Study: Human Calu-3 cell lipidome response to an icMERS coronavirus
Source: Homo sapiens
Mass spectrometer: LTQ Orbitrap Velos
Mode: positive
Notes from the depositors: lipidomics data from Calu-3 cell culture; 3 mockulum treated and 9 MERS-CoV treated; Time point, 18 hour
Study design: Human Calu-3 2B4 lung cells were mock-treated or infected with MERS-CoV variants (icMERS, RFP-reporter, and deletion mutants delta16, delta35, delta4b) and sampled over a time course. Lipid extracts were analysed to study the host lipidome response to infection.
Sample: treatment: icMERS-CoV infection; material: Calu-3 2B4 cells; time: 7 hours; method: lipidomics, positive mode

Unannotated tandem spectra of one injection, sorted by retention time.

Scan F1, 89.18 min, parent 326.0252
267.9928 6
267.0107 21
266.9865 100
266.0056 12
251.0466 2
249.9741 13
245.1504 2
233.0365 5
224.9789 55
223.9946 24
197.0770 2
174.9922 2
163.0340 4
137.0575 2
98.9838 11

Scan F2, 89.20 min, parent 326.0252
318.3952 2
310.2009 7
309.1998 29
308.1732 9
291.0952 2
285.2173 7
283.1740 3
269.1338 4
268.1121 4
266.9106 100
265.2847 3
253.1371 10
250.9505 27
245.0713 17
207.0929 2
197.0867 10
177.1257 4
174.9540 3
164.1230 2
163.1304 3
139.0872 2
137.0327 4
133.0663 7
123.0163 3

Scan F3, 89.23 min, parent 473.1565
421.4568 4
417.2185 100
375.1628 4
361.1566 31
318.7882 4
296.9438 8
276.9480 5
276.2990 4
237.0826 64
195.0359 84
178.0998 4
163.0648 5
123.0625 4
116.9678 10
107.9662 4
104.9923 8
104.9128 4
103.0754 6

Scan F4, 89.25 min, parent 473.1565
456.4155 5
455.4880 26
454.4697 12
437.4236 3
430.9600 2
427.4084 2
417.2831 60
416.2881 5
415.2130 9
413.1627 12
399.4179 3
392.0167 2
391.1194 9
389.1505 4
388.1943 6
387.2162 2
385.2303 6
371.2866 2
369.2390 2
361.1880 2
343.2717 3
341.3163 3
325.2651 3
315.2400 3
290.8732 3
267.1329 2
257.1808 2
237.0483 100
194.9573 5
123.0473 3

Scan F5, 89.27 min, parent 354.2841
337.2037 37
336.2447 22
319.2743 3
318.3057 3
296.1425 3
295.1171 5
294.0990 4
280.1928 2
271.9718 4
269.0805 2
267.0130 4
224.1589 2
175.0036 65
103.0159 100

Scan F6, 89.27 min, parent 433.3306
415.3202 5
275.7858 3
262.1071 4
238.9996 21
236.1752 3
217.0083 3
210.9498 11
208.9524 11
186.9950 43
183.0275 3
149.0233 43
116.0181 4
109.1013 4
104.9920 60
98.9838 100

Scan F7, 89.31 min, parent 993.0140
976.8596 14
975.8154 100
974.9427 87
963.2362 13
951.8535 15
950.7279 15
948.4280 8
946.8645 10
935.7924 25
934.9611 10
933.9100 35
932.6907 42
911.0902 14
908.1168 38
905.6546 7
881.7798 6
875.8339 16
847.6407 8
834.8618 7
829.2253 7
810.7412 11
808.6738 12
805.6974 11
803.6901 8
789.6434 6
774.2573 8
747.4207 9
740.0491 10
733.8817 14
711.6751 7
686.3396 7
635.8190 6
577.6145 10
499.2321 7
385.2810 14
303.1191 8

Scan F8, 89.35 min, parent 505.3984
497.5643 14
496.8946 21
489.1938 6
488.3814 23
487.4227 100
469.4562 7
464.3503 5
463.4509 8
461.2797 4
460.3584 5
459.2105 8
449.2847 3
447.3960 20
446.3962 7
445.4215 35
444.4247 7
443.4150 8
431.1618 9
429.3553 7
424.0925 5
423.1642 16
421.1459 13
420.1139 14
417.4441 8
411.3501 5
401.4695 5
398.7825 4
391.3793 4
365.2656 4
361.2856 4
345.2968 4
343.3143 5
333.2486 4
332.2892 4
233.1283 4
197.1696 3

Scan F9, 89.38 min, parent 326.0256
266.9891 100
266.0056 42
265.0048 3
224.9787 32
223.9781 8
222.9932 4

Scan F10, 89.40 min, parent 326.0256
309.3318 14
308.3431 37
307.2736 31
293.3150 3
284.3165 5
283.1323 4
282.2250 2
281.2723 2
280.2834 3
279.2966 3
268.2284 7
267.0224 25
266.0282 100
265.2263 11
263.2800 3
255.2167 3
251.2684 5
248.2416 3
243.9607 3
240.9507 6
238.1601 5
237.2061 5
226.2500 2
223.1757 3
211.2042 3
208.1389 2
205.2428 2
201.2182 3
194.1957 3
193.1554 6
183.1379 4
181.0595 3
167.1859 3
137.1385 2
123.1069 4

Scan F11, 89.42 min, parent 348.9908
340.3741 21
332.3595 11
331.2155 100
330.3903 10
321.8799 7
313.2494 10
307.1161 14
305.2255 11
303.2490 5
302.3023 4
291.1797 11
289.1317 32
276.1982 3
275.3051 5
267.0027 25
264.0641 4
263.1728 3
261.2137 6
251.2445 6
246.9609 4
243.2004 6
233.2141 4
231.1769 5
229.0855 4
218.1971 4
195.1606 9
191.1038 3
187.0428 6
178.9661 5
177.0897 5
168.9540 4
165.0956 6
162.9770 3
149.0642 3
109.1033 8
81.0189 4

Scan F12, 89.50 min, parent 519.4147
503.3245 3
502.5252 25
501.4528 100
489.4937 4
487.4337 4
484.4263 3
476.4256 5
475.3651 7
473.5191 4
463.4641 5
462.3080 6
461.3593 23
460.4100 9
459.3040 37
457.4771 6
445.4705 12
438.2717 5
437.2191 17
435.1238 12
434.1244 11
431.3446 9
429.3699 4
413.3566 3
407.4950 3
387.2266 4
373.3355 3
361.3102 4
349.3961 3
327.1590 3
321.2651 3
311.3161 5
281.1277 3
249.0534 5
239.1857 4
213.1205 4
181.0992 3

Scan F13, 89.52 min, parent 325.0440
308.2686 11
307.3304 66
306.3109 23
289.1749 9
283.2138 7
282.1816 2
281.2237 3
280.3370 2
279.2255 6
271.3070 3
267.1458 24
266.0402 27
265.0314 100
263.2914 6
261.2257 3
251.1292 10
243.0035 8
239.2774 3
238.2269 3
237.1000 9
227.1622 3
221.0280 2
218.9333 2
211.1015 3
197.1843 3
195.2330 3
193.1338 6
183.1267 3
181.0472 8
165.1482 4
153.0749 2
137.0631 4
135.0660 2
123.1060 3

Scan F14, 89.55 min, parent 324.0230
307.2692 19
306.2591 100
305.3677 57
296.2397 8
295.2345 5
289.2788 8
288.2644 19
282.1183 8
281.1958 5
279.2517 16
278.2928 9
277.2630 11
268.2864 7
266.0404 19
265.0374 49
264.1166 75
263.2593 25
262.2956 8
261.1259 4
250.2153 8
249.2741 4
243.1033 4
239.0663 15
236.2858 8
235.0695 6
212.2223 4
210.0600 6
209.2171 5
207.1136 3
205.2226 7
181.0631 11
180.1616 13
179.1407 11
167.2052 4
123.0922 4
109.1492 4

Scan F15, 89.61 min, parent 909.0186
892.7514 4
891.9390 34
890.8432 27
888.2659 4
872.7720 6
865.6235 11
864.3979 4
851.7024 8
850.9788 100
849.8674 47
849.0185 17
847.1818 5
827.5175 11
826.5798 6
824.7470 22
823.7148 16
821.8804 4
768.8389 6
676.6138 3
663.7726 3
654.7843 4
649.5889 15
636.5994 5
635.6436 6
627.6771 23
626.6418 16
625.5931 20
607.7567 24
606.5583 5
605.7066 7
599.5131 4
581.5137 5
578.1126 4
563.8505 3
548.5784 4
473.4079 5

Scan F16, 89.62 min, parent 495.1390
439.2029 32
383.1398 8
259.0646 100

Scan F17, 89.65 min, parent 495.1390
478.4716 4
477.5487 14
476.7139 8
459.3745 3
439.2686 78
437.4262 3
436.4745 2
435.3466 8
433.4199 2
421.3978 2
413.3383 9
410.1709 3
393.3795 2
383.1857 5
379.3799 3
295.2246 2
259.0564 100

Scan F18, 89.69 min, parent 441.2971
424.2287 22
423.3046 100
405.2672 12
399.2888 11
397.2873 6
385.1622 8
384.2234 9
383.2207 30
382.2058 6
381.1666 66
369.2088 7
367.2342 16
365.1270 7
360.1146 12
359.1151 19
357.0710 12
356.1191 7
355.4236 6
353.2872 25
339.2444 8
327.2076 8
325.2606 7
315.1121 33
311.1679 12
309.2146 25
301.1874 14
295.0316 7
283.0236 6
269.1905 8
259.0923 10
255.1975 10
247.0630 6
239.2128 7
237.1387 10
193.1040 6
177.0780 7

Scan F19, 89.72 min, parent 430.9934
403.3938 3
390.8013 2
343.0208 4
325.1094 3
316.9232 4
312.2975 16
311.2939 81
210.9497 8
208.9532 19
207.9631 3
185.1118 2
148.9835 3
108.8620 2
104.9920 47
98.9838 100

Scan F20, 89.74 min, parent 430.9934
414.4328 8
413.3701 69
412.4045 11
403.4296 5
395.2720 13
389.2964 9
388.4430 7
387.2787 6
373.1769 21
372.2154 9
370.9883 25
357.2408 7
349.1170 40
348.4082 7
346.1270 12
345.1438 9
343.1309 19
342.1620 5
341.2985 6
331.1377 5
320.9185 81
320.2310 8
318.8945 42
317.2602 4
312.3596 18
311.2977 100
271.1720 4
269.0094 5
259.1282 10
238.2387 4
237.1251 19
211.0377 7
208.9637 12
125.0585 6
104.9862 16
98.9542 6

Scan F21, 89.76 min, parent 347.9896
331.2216 50
330.2630 100
325.0195 8
319.2695 8
313.1711 5
312.1968 12
306.9560 10
306.1228 14
305.1828 12
304.1836 13
302.3419 8
301.3493 15
290.1396 19
289.0395 7
288.1575 49
285.1875 19
272.3182 5
271.1986 11
263.0701 12
260.0132 14
259.1808 17
250.1847 6
243.1501 5
239.2140 5
235.1420 11
215.2224 7
210.9974 6
209.0051 6
207.0417 16
205.1090 13
194.1082 7
193.1833 13
180.1199 5
179.0935 11
163.0562 7
107.1473 6

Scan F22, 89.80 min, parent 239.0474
222.1857 4
221.1650 2
197.0406 28
196.1695 4
196.0394 58
195.0360 25
182.1539 13
180.9947 21
180.0102 4
179.0268 15
163.9684 2
162.0003 17
156.0110 3
152.8908 2
139.9685 3
138.9843 5
138.1274 3
138.0004 46
134.9784 5
125.0962 3
124.1119 2
120.9741 2
118.9748 2
117.9711 41
116.9678 100

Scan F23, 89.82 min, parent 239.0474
222.2133 12
221.1266 55
220.2490 2
211.1736 3
196.9977 58
196.0268 94
194.9908 41
193.1208 4
183.0930 2
182.1223 13
181.1241 7
180.2183 2
179.0075 100
178.1467 4
177.1320 3
175.1298 3
165.1395 3
164.1890 3
150.9896 5
137.0624 2
133.1159 6
124.1122 5
110.9462 3
89.1002 3

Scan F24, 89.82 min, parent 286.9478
205.0452 4
204.9566 2
177.0674 12
104.9921 100

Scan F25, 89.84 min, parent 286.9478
270.1943 12
269.2590 40
260.1804 2
255.1269 4
251.2491 6
246.8152 3
245.2726 6
244.2007 8
243.2991 3
242.2259 3
229.0402 19
227.1294 9
226.1887 6
225.2129 2
223.0232 3
213.1111 4
212.2202 3
205.0562 18
202.1024 2
191.1135 3
188.9641 3
185.1344 3
177.0823 15
175.1128 2
173.2126 3
169.1381 4
155.0941 5
141.0928 2
139.0813 3
128.9964 4
104.9745 100

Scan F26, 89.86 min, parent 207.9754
193.1264 11
191.1194 82
190.1281 79
189.0667 78
180.0920 68
173.0305 16
166.9206 37
166.1389 100
165.0621 52
162.0844 14
151.0832 22
149.0102 16
147.9743 12
146.9381 9
146.0746 6
140.9628 16
139.1617 9
138.1357 7
137.1545 10
134.0672 27
126.0991 13
125.0872 10
122.0909 5
121.1486 5
113.1541 3
111.0636 6
109.1074 3
107.9187 4
106.9312 8
105.0788 5
97.0412 14
94.0711 9
79.0671 3

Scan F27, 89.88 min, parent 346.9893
330.1768 16
329.2706 100
328.3090 10
317.2225 4
315.2340 8
306.0709 5
305.2164 5
304.2220 5
301.3375 9
291.2766 9
289.2873 14
287.1233 35
285.2230 4
275.2545 6
264.9659 10
262.1540 6
261.2016 5
259.1570 14
251.1481 6
247.0616 6
235.1942 8
231.2151 6
219.0059 14
217.0641 6
209.0465 9
193.2075 5
189.1589 4
187.0791 27
185.0027 4
179.0546 7
177.1711 7
163.1068 10
161.1006 4
151.1369 4
149.0346 4
147.1207 7

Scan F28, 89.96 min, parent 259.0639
242.2200 42
241.1302 78
240.1983 9
231.2436 5
229.1116 10
225.1870 3
223.1317 12
217.0462 100
216.1102 2
215.1797 10
214.0198 4
213.1989 7
203.1428 17
202.0630 6
201.1671 6
199.1667 40
197.9689 8
187.1288 2
185.1950 6
183.1594 12
179.1754 5
176.9804 20
174.1711 3
158.9614 2
156.8816 56
151.1387 2
149.1567 2
147.1613 2
137.0747 9
135.0990 5
132.9173 3
131.1481 5
129.0648 2
121.0342 5
117.1097 3
114.9626 4

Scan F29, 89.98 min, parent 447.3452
431.1412 2
429.3659 6
387.1830 3
307.1638 37
289.0832 100
148.9263 8
141.0249 84
99.0495 21
85.0117 26
83.1022 2
